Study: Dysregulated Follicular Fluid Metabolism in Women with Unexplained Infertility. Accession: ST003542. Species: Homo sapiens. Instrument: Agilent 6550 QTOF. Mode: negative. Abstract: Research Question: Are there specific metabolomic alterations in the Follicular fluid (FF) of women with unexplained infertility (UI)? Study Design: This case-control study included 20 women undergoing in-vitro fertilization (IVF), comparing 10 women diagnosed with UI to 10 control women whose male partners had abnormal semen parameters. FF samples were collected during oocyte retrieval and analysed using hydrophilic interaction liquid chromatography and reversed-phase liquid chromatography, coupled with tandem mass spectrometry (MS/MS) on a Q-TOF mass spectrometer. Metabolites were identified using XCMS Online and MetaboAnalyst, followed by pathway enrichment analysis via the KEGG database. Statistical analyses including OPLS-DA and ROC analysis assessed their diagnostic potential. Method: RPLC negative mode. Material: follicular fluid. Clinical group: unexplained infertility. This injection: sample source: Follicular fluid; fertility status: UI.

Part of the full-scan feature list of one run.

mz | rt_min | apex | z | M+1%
523.0066 | 9.52 | 2.2e3 | - | -
557.0080 | 9.52 | 2.2e3 | - | -
286.9947 | 9.52 | 2.1e3 | - | -
148.8628 | 9.52 | 2.0e3 | - | -
202.9955 | 9.52 | 2.0e3 | - | -
737.9630 | 9.52 | 2.0e3 | - | -
685.0165 | 9.52 | 1.9e3 | - | -
364.9958 | 9.52 | 1.9e3 | - | -
408.9988 | 9.52 | 1.9e3 | - | -
457.3175 | 9.52 | 1.9e3 | - | -
909.4749 | 9.52 | 1.8e3 | - | -
130.8889 | 9.52 | 1.8e3 | - | -
763.0253 | 9.52 | 1.8e3 | - | -
344.9971 | 9.52 | 1.6e3 | - | -
765.0309 | 9.52 | 1.6e3 | - | -
368.3159 | 9.59 | 3.4e3 | - | -
644.9700 | 9.59 | 3.1e3 | - | -
327.2884 | 9.59 | 3.1e3 | - | -
380.3159 | 9.59 | 3.0e3 | - | -
417.2976 | 9.59 | 3.0e3 | - | -
228.9901 | 9.59 | 2.7e3 | - | -
906.5055 | 9.59 | 1.8e3 | - | -
274.9960 | 9.59 | 1.5e3 | - | -
795.0270 | 9.59 | 1.5e3 | - | -
920.5214 | 9.64 | 3.4e3 | 1 | 48
230.9873 | 9.64 | 2.4e3 | - | -
415.0013 | 9.64 | 2.0e3 | - | -
154.9924 | 9.64 | 1.7e3 | - | -
163.0007 | 9.64 | 1.7e3 | - | -
394.3321 | 9.74 | 3.4e3 | - | -
419.3146 | 9.74 | 3.3e3 | - | -
402.3001 | 9.74 | 3.3e3 | - | -
473.3330 | 9.74 | 2.9e3 | - | -
155.8652 | 9.74 | 2.0e3 | - | -
678.2533 | 9.79 | 2.7e3 | - | -
566.2996 | 9.79 | 2.6e3 | - | -
687.0147 | 9.79 | 2.4e3 | - | -
451.3408 | 9.79 | 2.3e3 | - | -
697.0143 | 9.79 | 2.0e3 | - | -
599.3194 | 9.79 | 2.0e3 | - | -
594.3757 | 9.87 | 3.1e3 | - | -
757.0138 | 9.87 | 2.5e3 | - | -
240.9899 | 9.87 | 2.3e3 | - | -
739.0065 | 9.87 | 2.2e3 | - | -
737.0138 | 9.87 | 2.2e3 | - | -
632.2658 | 9.87 | 1.6e3 | - | -
417.2367 | 9.92 | 3.4e3 | - | -
242.9865 | 9.92 | 3.3e3 | - | -
322.9953 | 9.92 | 2.6e3 | - | -
805.0138 | 9.92 | 2.5e3 | - | -
833.0217 | 9.92 | 2.4e3 | - | -
354.9962 | 9.92 | 2.4e3 | - | -
543.0060 | 9.92 | 2.4e3 | - | -
178.9927 | 9.92 | 2.4e3 | - | -
795.0141 | 9.92 | 2.4e3 | - | -
849.0204 | 9.92 | 2.3e3 | - | -
769.0172 | 9.92 | 2.3e3 | - | -
813.0188 | 9.92 | 2.3e3 | - | -
755.0159 | 9.92 | 2.3e3 | - | -
703.0174 | 9.92 | 2.3e3 | - | -
507.3671 | 9.92 | 2.2e3 | - | -
278.9922 | 9.92 | 2.2e3 | - | -
739.0193 | 9.92 | 2.2e3 | - | -
715.0103 | 9.92 | 2.2e3 | - | -
787.0163 | 9.92 | 2.1e3 | - | -
771.0187 | 9.92 | 2.1e3 | - | -
290.9934 | 9.92 | 2.1e3 | - | -
827.0188 | 9.92 | 2.0e3 | - | -
298.9923 | 10.02 | 3.0e3 | - | -
192.9895 | 10.02 | 3.0e3 | - | -
777.0173 | 10.02 | 2.6e3 | - | -
356.9955 | 10.02 | 2.6e3 | - | -
513.0069 | 10.02 | 2.6e3 | - | -
340.9944 | 10.02 | 2.6e3 | - | -
837.0177 | 10.02 | 2.4e3 | - | -
639.0003 | 10.02 | 2.4e3 | - | -
386.9976 | 10.02 | 2.4e3 | - | -
861.0205 | 10.02 | 2.4e3 | - | -
783.0208 | 10.02 | 2.4e3 | - | -
336.9941 | 10.02 | 2.4e3 | - | -
405.0000 | 10.02 | 2.3e3 | - | -
851.0196 | 10.02 | 2.3e3 | - | -
723.0132 | 10.02 | 2.3e3 | - | -
801.0177 | 10.02 | 2.3e3 | - | -
721.0146 | 10.02 | 2.3e3 | - | -
793.0151 | 10.02 | 2.3e3 | - | -
745.0117 | 10.02 | 2.2e3 | - | -
705.0169 | 10.02 | 2.2e3 | - | -
825.0178 | 10.02 | 2.2e3 | - | -
761.0120 | 10.02 | 2.2e3 | - | -
252.9908 | 10.02 | 2.2e3 | - | -
328.9947 | 10.02 | 2.2e3 | - | -
839.0191 | 10.02 | 2.2e3 | - | -
469.0016 | 10.02 | 2.2e3 | - | -
893.0302 | 10.02 | 2.2e3 | - | -
807.0195 | 10.02 | 2.2e3 | - | -
220.9854 | 10.02 | 2.2e3 | - | -
753.0140 | 10.02 | 2.2e3 | - | -
338.9999 | 10.02 | 2.1e3 | - | -
763.0124 | 10.02 | 2.1e3 | - | -
